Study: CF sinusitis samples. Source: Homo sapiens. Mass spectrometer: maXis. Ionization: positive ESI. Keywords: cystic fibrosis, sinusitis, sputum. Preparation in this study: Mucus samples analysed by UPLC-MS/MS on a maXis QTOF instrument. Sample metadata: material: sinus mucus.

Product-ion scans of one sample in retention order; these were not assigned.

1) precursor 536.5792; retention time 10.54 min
[111.1141,52],
[123.0380,41],
[129.9870,100],
[130.1628,50],
[135.0001,58],
[147.0678,59],
[158.9683,63],
[175.0334,53],
[198.9568,51],
[200.9570,73],
[222.9774,42],
[226.9503,99],
[230.9254,57],
[265.9645,46],
[282.3183,40],
[298.9099,52],
[299.0648,61],
[299.3127,63],
[329.2444,42],
[362.3390,47],
[516.2541,53],
[534.4772,47]

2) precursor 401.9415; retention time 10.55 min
[122.0972,48],
[129.9856,100],
[150.1295,27],
[158.9639,31],
[192.0752,34],
[197.9811,40],
[235.1331,34],
[249.1168,25],
[261.1449,12],
[283.2612,48],
[291.1673,33],
[294.1395,14],
[301.1610,10],
[317.2083,17],
[345.2477,39],
[400.1969,20]

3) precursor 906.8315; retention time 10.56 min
[140.0694,20],
[223.0993,19],
[226.9526,100],
[265.9622,23],
[279.1233,19],
[311.9313,22],
[362.9272,42],
[413.1802,22],
[427.2424,22],
[430.9174,49],
[477.2234,22],
[498.9025,73],
[547.4938,22],
[566.8924,23],
[572.5193,22],
[588.3127,21],
[594.8233,23],
[619.4194,22],
[695.7825,24],
[702.8242,20],
[803.7823,19],
[836.5475,19]

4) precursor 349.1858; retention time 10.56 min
[82.1189,5],
[125.0262,64],
[135.1320,26],
[146.0920,42],
[179.0638,46],
[264.1283,39],
[287.1367,21],
[291.1265,40],
[291.1503,43],
[321.1407,38],
[332.3226,34],
[334.2467,27],
[347.1956,44],
[347.2438,31],
[349.1861,100]

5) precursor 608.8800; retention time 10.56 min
[123.0402,12],
[132.9890,18],
[135.0050,12],
[150.1295,15],
[158.9647,12],
[200.9538,100],
[204.0419,13],
[226.9513,68],
[227.9560,17],
[245.1871,12],
[268.9370,12],
[270.9858,27],
[271.1511,15],
[299.2610,14],
[310.9373,12],
[326.2215,13],
[336.9323,35],
[398.8767,14],
[408.2474,13],
[420.8491,13],
[457.2125,16],
[606.5322,25]

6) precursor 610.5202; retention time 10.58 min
[132.9890,7],
[158.9660,16],
[193.0833,8],
[200.9535,48],
[201.9606,7],
[216.9444,8],
[226.9524,13],
[237.1117,7],
[238.1118,8],
[270.9803,24],
[283.2615,7],
[409.8857,8],
[430.9279,7],
[459.8633,8],
[494.2856,7],
[556.8046,6],
[569.5422,8],
[575.8671,10],
[607.3239,7],
[608.2708,7],
[608.4556,10],
[610.5187,100]

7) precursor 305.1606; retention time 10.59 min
[100.9362,25],
[136.1101,64],
[155.0908,38],
[212.2385,100],
[213.2433,41],
[223.1290,36],
[275.1607,34],
[287.7778,5]

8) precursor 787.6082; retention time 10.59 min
[184.0750,71],
[200.9508,25],
[226.9544,43],
[243.9474,22],
[330.8859,26],
[357.1600,23],
[377.2332,23],
[378.9050,33],
[432.9174,21],
[444.9128,21],
[446.9090,38],
[447.9176,31],
[488.8802,23],
[531.3679,22],
[534.8730,23],
[561.7654,22],
[581.3053,26],
[605.5432,25],
[697.5212,22],
[785.5269,27],
[785.5963,23],
[787.6071,100]

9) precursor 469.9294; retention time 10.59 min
[129.9878,100],
[150.1368,22],
[181.0828,21],
[182.1584,23],
[191.0725,21],
[199.9800,21],
[200.9544,29],
[221.9711,20],
[223.1350,29],
[226.9462,42],
[237.1087,25],
[247.0135,25],
[251.1218,20],
[265.9622,22],
[332.1796,26],
[333.8975,27],
[337.2114,24],
[344.8744,24],
[414.2408,20],
[415.2378,19],
[437.4553,22],
[467.2590,21]

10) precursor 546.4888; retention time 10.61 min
[129.9903,11],
[135.0041,13],
[140.9578,11],
[151.1383,10],
[200.9562,10],
[249.1514,11],
[253.1031,11],
[255.1177,10],
[266.2869,10],
[267.1254,11],
[304.1490,9],
[321.1800,10],
[340.8869,10],
[409.1205,10],
[415.2013,12],
[423.2000,11],
[459.3683,12],
[501.3297,11],
[512.3275,10],
[544.3550,11],
[544.4385,13],
[546.4882,100]

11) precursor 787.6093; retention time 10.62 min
[158.9651,32],
[163.0344,15],
[184.0733,30],
[209.0731,14],
[226.9540,42],
[232.8984,16],
[242.9361,14],
[265.9654,15],
[312.8775,16],
[326.1317,14],
[362.9273,25],
[378.9148,24],
[379.9152,14],
[380.9133,20],
[404.9287,17],
[447.9124,22],
[536.8541,15],
[560.8459,16],
[574.9266,15],
[604.5559,23],
[772.5563,15],
[787.6072,100]

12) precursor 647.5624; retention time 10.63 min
[129.9857,19],
[151.1310,17],
[158.9637,19],
[174.9360,17],
[226.9542,19],
[231.0615,25],
[239.9642,26],
[268.9370,18],
[282.3137,30],
[308.9052,20],
[351.2346,19],
[359.1713,20],
[359.6580,18],
[363.2032,18],
[449.3399,21],
[497.2747,18],
[498.2936,18],
[560.5302,19],
[572.5479,20],
[573.3179,18],
[645.5717,20],
[647.5594,100]

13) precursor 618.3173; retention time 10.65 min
[179.0745,7],
[179.1011,8],
[226.9492,11],
[230.9284,7],
[255.0477,8],
[283.1342,8],
[298.9168,13],
[315.0555,14],
[317.0682,7],
[325.1333,8],
[333.0674,26],
[334.0743,23],
[335.0648,24],
[356.0926,8],
[366.9093,7],
[461.4052,7],
[521.2274,100],
[522.2292,42],
[523.2213,63],
[524.2322,19],
[577.2941,10],
[579.2812,13]

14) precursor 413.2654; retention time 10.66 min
[116.0559,32],
[123.0424,17],
[132.9890,31],
[137.1802,36],
[150.1296,100],
[158.9914,34],
[162.9379,13],
[181.0855,25],
[225.1223,29],
[226.9475,21],
[241.9290,24],
[271.1216,29],
[277.9342,18],
[301.1369,17],
[341.1700,10],
[371.1544,21],
[411.2971,21]

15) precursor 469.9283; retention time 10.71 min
[129.9880,91],
[141.0037,39],
[158.9677,41],
[173.1140,30],
[198.9731,56],
[200.9513,100],
[223.0904,34],
[226.9582,82],
[248.1126,17],
[261.1385,22],
[262.1267,46],
[265.9622,36],
[307.0088,50],
[344.1356,7],
[370.8631,29],
[383.2796,29],
[389.1817,46],
[426.2516,38],
[464.9260,24],
[467.2762,26],
[467.5387,41],
[468.3868,25]

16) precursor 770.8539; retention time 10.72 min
[135.0025,8],
[158.9638,12],
[174.9439,9],
[184.0735,10],
[226.9532,100],
[265.9752,10],
[294.9399,13],
[304.9652,10],
[362.9305,92],
[404.9127,8],
[430.9157,23],
[431.9107,9],
[431.9449,10],
[545.4142,8],
[549.3114,8],
[559.9413,8],
[580.7776,7],
[627.5302,10],
[628.5418,8],
[706.7657,8],
[767.5087,10],
[768.5822,18]

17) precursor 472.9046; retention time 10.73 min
[129.9853,100],
[130.9883,30],
[135.0006,68],
[197.0888,45],
[197.9772,54],
[200.9525,81],
[200.9832,37],
[231.1371,28],
[239.7269,26],
[269.0839,47],
[280.0184,37],
[284.1263,37],
[286.0316,44],
[330.8968,36],
[370.8784,24],
[371.1544,27],
[376.8932,37],
[424.8105,52],
[455.3420,28],
[471.2867,60],
[471.3290,76],
[471.3589,47]

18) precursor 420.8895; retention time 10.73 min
[129.9926,35],
[148.9370,41],
[158.9639,100],
[172.1229,30],
[209.0702,37],
[216.9233,72],
[217.1203,38],
[217.9275,42],
[218.9190,59],
[219.0630,35],
[240.9239,71],
[262.9039,33],
[278.9038,43],
[308.9098,36],
[312.8669,36],
[330.8859,29],
[353.2603,30],
[354.2759,47],
[359.2316,41],
[403.4171,31],
[419.2740,61],
[419.3521,30]

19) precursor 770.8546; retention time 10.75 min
[129.9880,8],
[133.9777,9],
[150.1197,8],
[158.9639,18],
[184.0717,12],
[195.0008,11],
[226.9541,100],
[228.9668,9],
[265.9687,9],
[270.9774,11],
[294.9413,20],
[299.0201,10],
[362.9314,30],
[430.9142,25],
[488.8524,10],
[563.5262,12],
[611.0915,8],
[616.8019,9],
[654.9232,10],
[711.5303,8],
[737.4727,10],
[768.8288,11]

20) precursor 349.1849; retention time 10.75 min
[166.9327,25],
[293.1777,14],
[349.1814,100]

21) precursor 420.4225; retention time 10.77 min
[111.0050,22],
[136.1217,21],
[140.9612,23],
[151.1347,21],
[158.9691,24],
[168.1395,40],
[178.1542,21],
[222.9087,21],
[229.0722,23],
[268.3116,21],
[273.1111,22],
[280.9116,19],
[309.3496,19],
[322.3167,20],
[322.3509,23],
[330.8895,22],
[332.3301,100],
[333.3322,50],
[346.3432,25],
[347.3551,19],
[361.2714,23],
[420.4201,78]

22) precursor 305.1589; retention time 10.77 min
[91.0511,35],
[122.0972,30],
[212.2441,35],
[222.8586,12],
[275.1541,12],
[284.0223,19],
[288.1459,35],
[305.1588,100]

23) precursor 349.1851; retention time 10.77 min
[129.9903,36],
[145.0882,26],
[165.0200,27],
[179.0532,17],
[233.0807,35],
[239.0402,23],
[262.2524,34],
[347.1548,12],
[347.2512,28],
[349.1817,100]

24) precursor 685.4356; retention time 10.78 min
[120.9892,20],
[150.1265,18],
[158.9738,18],
[174.9544,19],
[189.1462,18],
[200.9529,19],
[218.9276,30],
[221.0056,24],
[226.9523,58],
[230.9344,34],
[252.9290,18],
[379.9090,20],
[399.2578,18],
[411.2407,19],
[420.4287,19],
[446.9090,21],
[556.8516,18],
[587.4200,19],
[683.4464,31],
[683.6384,19],
[683.6982,21],
[685.4371,100]

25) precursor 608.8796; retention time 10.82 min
[129.9869,9],
[172.0994,10],
[200.9239,9],
[200.9538,100],
[201.9549,10],
[202.9971,8],
[226.9482,17],
[265.9605,13],
[268.9441,8],
[270.9782,12],
[285.3353,9],
[298.8687,11],
[307.9475,9],
[336.9284,22],
[340.9122,10],
[367.1738,9],
[371.2273,9],
[372.1750,10],
[406.9303,11],
[544.8427,9],
[556.8348,11],
[564.3580,10]

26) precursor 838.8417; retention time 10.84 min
[158.9622,20],
[173.0799,11],
[176.9687,12],
[226.9511,74],
[362.9286,96],
[363.0250,10],
[363.9367,11],
[430.9153,100],
[431.9301,13],
[450.8895,11],
[494.5786,11],
[498.9025,37],
[499.9343,11],
[566.8903,12],
[570.8444,10],
[598.8052,12],
[674.7614,14],
[689.4606,10],
[706.5065,12],
[812.8524,13],
[821.2889,11],
[835.6729,12]

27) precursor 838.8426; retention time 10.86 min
[158.9651,18],
[200.9578,13],
[214.9381,12],
[226.9533,38],
[227.9590,12],
[294.9412,22],
[338.3270,11],
[362.9304,100],
[371.0164,13],
[430.9158,58],
[431.3122,11],
[498.8996,30],
[499.8961,12],
[526.9445,10],
[556.8281,12],
[566.8864,25],
[597.3500,12],
[614.7968,12],
[634.8728,18],
[709.5356,10],
[769.5280,12],
[835.6786,11]

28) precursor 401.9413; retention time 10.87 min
[123.1131,50],
[129.9872,100],
[132.9890,30],
[137.1056,32],
[172.0029,32],
[197.9783,66],
[211.0981,36],
[221.9807,54],
[226.9519,38],
[253.0999,19],
[264.0572,47],
[284.2605,31],
[362.0890,35],
[362.9037,32]

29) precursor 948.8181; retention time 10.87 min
[150.1368,20],
[158.9691,40],
[174.9360,23],
[200.9380,24],
[226.9527,100],
[242.9259,19],
[265.9590,26],
[270.9761,26],
[300.8537,27],
[381.2951,20],
[401.9466,22],
[430.9199,54],
[438.8550,18],
[473.9033,23],
[537.8967,20],
[540.8888,29],
[542.8933,18],
[608.8862,46],
[613.8102,19],
[629.8398,22],
[676.8766,24],
[752.2792,21]

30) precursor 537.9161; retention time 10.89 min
[129.9882,100],
[130.9860,25],
[135.0048,29],
[158.9613,31],
[193.0833,31],
[198.9568,30],
[200.9524,83],
[221.9771,25],
[226.9503,27],
[264.2707,31],
[265.9588,35],
[268.2944,23],
[323.1089,24],
[323.1876,25],
[377.8094,24],
[398.8945,24],
[416.3863,22],
[493.5568,23],
[494.5275,26],
[520.5452,21],
[520.6224,23],
[535.3564,24]

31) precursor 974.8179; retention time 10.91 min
[90.9773,26],
[158.9622,24],
[175.9641,29],
[226.9525,94],
[227.9620,26],
[240.9672,25],
[257.0764,23],
[295.9479,27],
[362.9294,76],
[363.9356,25],
[430.9181,100],
[496.4295,29],
[498.9047,74],
[566.8469,26],
[566.8971,70],
[567.8858,22],
[567.9285,24],
[601.4965,30],
[602.2387,22],
[634.8846,56],
[675.8630,24],
[702.8669,58]

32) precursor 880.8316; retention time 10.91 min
[158.9636,50],
[184.0776,90],
[226.9599,100],
[265.9590,49],
[266.9684,39],
[294.9422,42],
[326.9120,45],
[362.9239,63],
[388.9383,42],
[430.9099,53],
[472.9050,55],
[498.9043,51],
[528.9153,42],
[536.7572,50],
[537.9179,42],
[540.8829,44],
[540.9335,56],
[566.8808,38],
[615.1127,41],
[630.3144,52],
[715.2938,40],
[761.3019,43]

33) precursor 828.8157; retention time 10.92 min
[125.0062,27],
[184.0728,25],
[185.0790,28],
[216.9268,23],
[226.9517,100],
[265.9622,20],
[270.9873,39],
[336.9446,20],
[362.9317,30],
[417.2274,24],
[420.8850,33],
[422.8662,20],
[422.8971,32],
[430.9101,27],
[488.8836,22],
[499.8987,24],
[550.5108,23],
[556.9032,21],
[624.8516,28],
[711.7427,21],
[769.5390,21],
[826.6674,23]

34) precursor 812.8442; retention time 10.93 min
[120.0846,17],
[134.0998,16],
[135.1112,23],
[150.1292,100],
[151.1359,16],
[158.9639,27],
[200.9567,21],
[226.9563,57],
[230.9284,19],
[242.9330,22],
[260.9809,23],
[265.9625,51],
[336.9321,33],
[362.9223,18],
[376.9164,18],
[401.9458,22],
[404.9120,38],
[472.8979,22],
[474.9574,20],
[494.5483,23],
[610.5259,19],
[809.4572,17]

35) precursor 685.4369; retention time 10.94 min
[135.0025,28],
[150.1255,28],
[158.9663,24],
[200.9513,34],
[226.9532,44],
[283.2715,27],
[308.9052,28],
[336.9224,28],
[347.1919,44],
[354.2660,25],
[355.1318,32],
[394.2511,26],
[416.8819,32],
[451.2023,26],
[476.8974,26],
[477.8889,28],
[549.5120,28],
[569.4900,28],
[598.8929,31],
[606.8335,26],
[619.5372,26],
[685.4311,100]

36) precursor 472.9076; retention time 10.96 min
[129.9862,91],
[132.9844,42],
[134.9982,37],
[135.0170,50],
[138.0627,58],
[158.9638,49],
[162.9328,41],
[172.1125,36],
[183.0674,45],
[200.9534,100],
[204.1841,38],
[209.1307,40],
[226.9535,95],
[240.9178,46],
[244.8880,57],
[271.1642,36],
[294.8977,41],
[322.8728,33],
[330.8859,33],
[342.3326,52],
[355.2856,33],
[471.3255,36]

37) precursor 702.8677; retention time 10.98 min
[158.9663,24],
[163.0039,7],
[179.0665,6],
[184.0763,10],
[226.9538,100],
[227.9554,13],
[228.9585,6],
[294.9392,9],
[295.0139,6],
[295.9513,5],
[296.0814,5],
[319.2568,6],
[362.9290,39],
[366.8878,5],
[386.9313,5],
[430.9125,13],
[494.5799,5],
[523.8060,6],
[563.5073,7],
[636.5303,5],
[656.0850,8],
[681.7326,6]

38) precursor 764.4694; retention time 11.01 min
[158.9668,40],
[160.9738,7],
[184.0705,11],
[216.9209,10],
[226.9520,100],
[227.1574,8],
[227.9560,22],
[266.9725,7],
[283.9452,8],
[294.9456,12],
[310.1797,6],
[326.2323,6],
[352.9007,6],
[408.2112,8],
[425.2373,8],
[448.9898,6],
[560.5050,22],
[561.5175,19],
[583.5146,7],
[611.8149,7],
[692.8144,9],
[742.5563,6]

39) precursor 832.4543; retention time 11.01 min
[150.1295,5],
[158.9663,24],
[184.0739,11],
[200.9465,4],
[218.9187,5],
[226.9535,100],
[261.1095,5],
[264.2739,6],
[285.9172,4],
[292.9392,4],
[294.9438,13],
[315.0038,5],
[336.9252,4],
[404.9260,6],
[421.8991,4],
[441.3016,5],
[521.1675,5],
[558.8540,5],
[559.3481,5],
[560.5122,21],
[561.5076,9],
[679.3132,5]

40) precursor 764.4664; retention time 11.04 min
[100.8742,7],
[158.9645,57],
[174.9386,8],
[184.0771,8],
[223.1380,8],
[226.9541,100],
[227.9530,7],
[228.9487,7],
[284.9085,7],
[336.9191,8],
[352.8888,7],
[362.9329,16],
[362.9795,10],
[420.8925,10],
[423.2246,8],
[494.5701,9],
[495.5606,8],
[495.5855,8],
[534.8454,8],
[560.4961,17],
[623.5423,7],
[762.5380,7]

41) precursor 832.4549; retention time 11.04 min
[129.9857,7],
[158.9638,23],
[215.9869,8],
[216.9249,8],
[226.9531,100],
[294.9391,12],
[361.2676,8],
[362.9226,8],
[420.8825,8],
[430.9116,7],
[488.8671,13],
[490.8867,8],
[494.5600,8],
[560.5053,33],
[561.1052,10],
[561.5081,10],
[562.4778,8],
[562.5161,7],
[617.7760,9],
[650.8246,10],
[668.3147,9],
[697.5317,8]

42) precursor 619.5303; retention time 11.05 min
[129.9903,24],
[145.9645,13],
[150.1271,15],
[158.9636,23],
[169.0246,13],
[216.9268,12],
[227.9530,14],
[250.0223,14],
[265.9654,12],
[271.9907,14],
[284.3075,22],
[285.1235,15],
[301.2094,13],
[346.9175,13],
[349.2047,16],
[376.7695,13],
[416.0168,15],
[451.8747,12],
[560.4949,15],
[617.1628,13],
[617.2271,13],
[619.5303,100]

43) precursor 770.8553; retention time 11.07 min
[146.9810,7],
[149.8394,6],
[150.1271,6],
[158.9677,6],
[165.0174,6],
[184.0735,20],
[226.9530,100],
[228.9547,6],
[235.1289,7],
[252.9733,6],
[294.9476,25],
[295.9380,10],
[313.1909,8],
[362.9291,40],
[363.9418,8],
[425.2249,6],
[430.9148,30],
[431.9337,12],
[532.8727,6],
[560.4972,6],
[631.5742,8],
[725.5071,7]

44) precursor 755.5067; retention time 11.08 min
[135.0025,11],
[158.9658,15],
[199.9884,11],
[226.9568,24],
[298.9168,12],
[350.9437,11],
[401.9306,13],
[434.8866,11],
[444.8960,14],
[472.9108,15],
[488.8802,10],
[494.5600,11],
[511.3684,10],
[523.1959,11],
[610.8800,14],
[619.5270,100],
[620.1725,14],
[620.5355,28],
[657.5284,12],
[697.9418,11],
[711.3765,11],
[712.4152,11]

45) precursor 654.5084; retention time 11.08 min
[135.0048,20],
[158.9637,19],
[176.0644,21],
[226.9506,48],
[244.9818,24],
[247.0104,22],
[270.2670,23],
[282.3177,19],
[283.1108,21],
[312.0402,20],
[323.1476,20],
[332.2920,23],
[378.9398,26],
[380.4367,20],
[447.0731,18],
[538.6078,27],
[542.8330,22],
[586.5204,100],
[587.4644,21],
[587.5187,38],
[650.7180,18],
[651.7388,38]

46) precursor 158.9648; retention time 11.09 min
[102.0389,41],
[116.0473,32],
[116.0634,57],
[117.0614,54],
[118.0670,42],
[131.0601,100],
[142.0692,52],
[143.0625,51],
[145.0807,39],
[146.0800,58]

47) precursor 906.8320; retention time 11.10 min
[185.0600,16],
[200.9521,14],
[214.2559,15],
[226.9523,67],
[242.9330,16],
[266.9595,13],
[270.9885,13],
[362.9268,52],
[430.9199,100],
[431.9206,30],
[498.9023,86],
[499.9112,13],
[566.8931,33],
[567.8810,14],
[568.8855,14],
[570.8523,16],
[586.5233,16],
[619.5199,16],
[636.8869,17],
[780.9040,17],
[796.9077,14],
[830.7783,16]

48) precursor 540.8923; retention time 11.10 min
[116.0516,20],
[129.9866,44],
[135.0046,40],
[140.9588,23],
[158.9619,40],
[197.9699,37],
[200.9544,100],
[226.9445,32],
[247.2419,20],
[252.2666,36],
[264.2672,79],
[265.9630,42],
[282.2542,26],
[282.2809,34],
[294.9695,21],
[335.0185,24],
[361.2676,19],
[382.8979,26],
[423.8348,26],
[503.1523,22],
[538.2799,22],
[538.5914,22]

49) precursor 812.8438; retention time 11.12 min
[150.1280,100],
[151.1336,11],
[158.9661,21],
[184.0753,21],
[200.9505,13],
[217.0470,9],
[226.9541,32],
[265.9600,17],
[268.9631,15],
[270.9709,10],
[279.0268,10],
[337.9307,11],
[338.9679,11],
[404.9176,23],
[405.9506,10],
[472.9125,10],
[474.9585,11],
[485.2610,10],
[540.8970,13],
[602.8542,10],
[675.5961,19],
[684.8071,10]

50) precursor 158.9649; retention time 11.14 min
[106.0644,39],
[117.0571,26],
[119.0769,38],
[131.0635,42],
[145.0752,100],
[146.0811,43]

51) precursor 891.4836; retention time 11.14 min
[158.9655,17],
[216.9239,6],
[226.2165,7],
[226.9534,100],
[227.2144,5],
[294.9409,20],
[295.1609,5],
[404.9327,6],
[410.8735,5],
[469.9215,7],
[485.9232,6],
[509.1746,5],
[520.3864,6],
[555.4060,6],
[608.8770,6],
[616.7673,6],
[619.5229,13],
[625.8354,6],
[736.8621,7],
[750.7571,6],
[771.8318,5],
[850.7678,5]

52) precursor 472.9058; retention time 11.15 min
[135.0033,45],
[188.9820,26],
[200.9528,100],
[201.9577,17],
[203.0663,20],
[217.0792,26],
[226.9565,43],
[251.1281,24],
[265.9619,29],
[270.9737,41],
[294.9346,25],
[330.8968,21],
[374.3089,17],
[408.2273,32],
[411.1801,20],
[425.3193,18],
[430.2795,19],
[432.4413,24],
[466.8805,32],
[471.2792,28],
[471.3207,27],
[471.3681,21]

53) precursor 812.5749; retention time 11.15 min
[135.1042,13],
[150.1278,100],
[151.1343,42],
[216.9296,14],
[226.9528,61],
[259.1835,13],
[265.9622,13],
[336.9282,20],
[362.9274,23],
[378.9282,13],
[401.9357,15],
[441.4855,13],
[469.9355,17],
[472.9939,14],
[481.2710,14],
[498.8959,25],
[540.8869,19],
[608.8821,23],
[676.8668,27],
[745.8682,13],
[747.6411,14],
[810.5220,17]

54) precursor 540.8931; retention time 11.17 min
[129.9853,23],
[132.9844,17],
[135.0029,20],
[158.9639,21],
[197.9727,30],
[200.9545,100],
[201.9577,20],
[202.9602,15],
[203.0651,17],
[226.9557,39],
[239.9632,19],
[264.2648,17],
[265.9651,18],
[268.7477,17],
[270.9759,15],
[283.3218,19],
[296.3280,17],
[366.9069,16],
[474.8786,18],
[494.5319,19],
[495.5526,18],
[539.3794,16]

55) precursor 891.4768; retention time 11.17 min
[158.9649,21],
[226.9539,100],
[227.9598,8],
[228.9607,11],
[229.9586,7],
[294.1531,6],
[294.9402,20],
[310.9128,7],
[336.9314,6],
[344.1577,6],
[347.1363,7],
[379.9012,7],
[506.9406,8],
[515.8969,7],
[567.8716,7],
[619.5977,7],
[638.8724,7],
[706.8081,6],
[709.4826,6],
[821.7852,6],
[887.5837,7],
[888.6513,6]

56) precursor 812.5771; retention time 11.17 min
[135.0048,8],
[135.1066,12],
[150.1284,100],
[162.0525,8],
[184.0780,13],
[200.9547,16],
[226.9520,36],
[265.9601,24],
[336.9286,22],
[338.9605,8],
[347.2475,8],
[353.2553,7],
[359.2241,8],
[385.1756,8],
[401.9426,11],
[404.9248,10],
[430.9191,7],
[473.8990,8],
[476.8844,8],
[608.8845,7],
[637.5149,10],
[809.6069,13]

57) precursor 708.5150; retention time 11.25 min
[135.0094,10],
[198.9540,10],
[226.9498,36],
[330.9004,9],
[437.1929,10],
[469.9335,9],
[495.2738,15],
[551.3270,27],
[552.3342,26],
[553.3377,16],
[575.0030,10],
[607.3893,75],
[608.3959,67],
[609.4022,16],
[610.4276,11],
[656.9417,11],
[663.4573,100],
[664.4586,46],
[664.5399,10],
[665.4606,15],
[666.4484,19],
[705.5136,9]

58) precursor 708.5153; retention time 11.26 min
[135.0025,9],
[158.9627,15],
[159.9741,10],
[215.0928,9],
[226.9469,13],
[331.2372,9],
[336.9227,10],
[495.2627,19],
[495.2763,9],
[551.3320,53],
[552.3390,15],
[569.7892,10],
[607.3307,10],
[607.3928,81],
[608.4014,28],
[609.4073,21],
[610.4102,10],
[663.4566,100],
[664.4586,38],
[665.4636,18],
[665.7755,10],
[679.7594,10]

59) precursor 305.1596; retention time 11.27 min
[168.9832,30],
[212.2457,54],
[213.2437,30],
[275.1541,18],
[276.1549,39],
[305.1579,100]

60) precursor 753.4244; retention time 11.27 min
[94.0689,9],
[129.9913,10],
[140.9588,9],
[146.9882,13],
[158.9633,22],
[162.0474,8],
[226.9538,22],
[255.1622,10],
[263.1266,8],
[362.9378,8],
[382.8862,9],
[411.8907,8],
[430.9251,8],
[498.9158,8],
[619.5329,32],
[620.5248,8],
[685.4358,100],
[686.4380,43],
[687.4441,18],
[688.4733,11],
[693.8572,10],
[709.3871,15]

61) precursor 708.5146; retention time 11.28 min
[129.9835,8],
[158.9628,16],
[216.9244,8],
[226.9507,18],
[237.1240,9],
[301.2163,13],
[315.0003,9],
[369.0945,8],
[437.1839,14],
[466.8676,9],
[496.2625,16],
[498.8180,9],
[521.2266,8],
[551.3280,29],
[552.3306,26],
[607.3936,58],
[608.3994,36],
[608.4650,11],
[608.8895,8],
[636.8819,10],
[663.4546,100],
[664.4586,48]

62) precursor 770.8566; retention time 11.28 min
[108.0832,18],
[150.1246,10],
[158.9654,15],
[184.0722,18],
[185.0763,8],
[226.9516,100],
[227.9606,11],
[283.1141,6],
[294.9410,16],
[362.9296,45],
[379.1491,7],
[391.9112,7],
[420.8818,8],
[430.9165,39],
[431.1469,9],
[431.9197,7],
[491.4138,7],
[498.9047,27],
[499.9521,6],
[645.8129,6],
[703.8588,7],
[768.5842,11]

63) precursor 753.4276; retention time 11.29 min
[135.0060,20],
[158.9680,17],
[177.1170,12],
[197.9727,9],
[199.1253,10],
[226.9543,16],
[265.9654,21],
[359.2580,12],
[363.2867,14],
[371.1659,9],
[434.9003,16],
[538.3861,10],
[574.8980,11],
[600.8768,9],
[619.5251,37],
[620.5331,13],
[628.7564,11],
[671.4259,9],
[685.4391,100],
[686.4417,59],
[687.4565,10],
[712.3676,10]
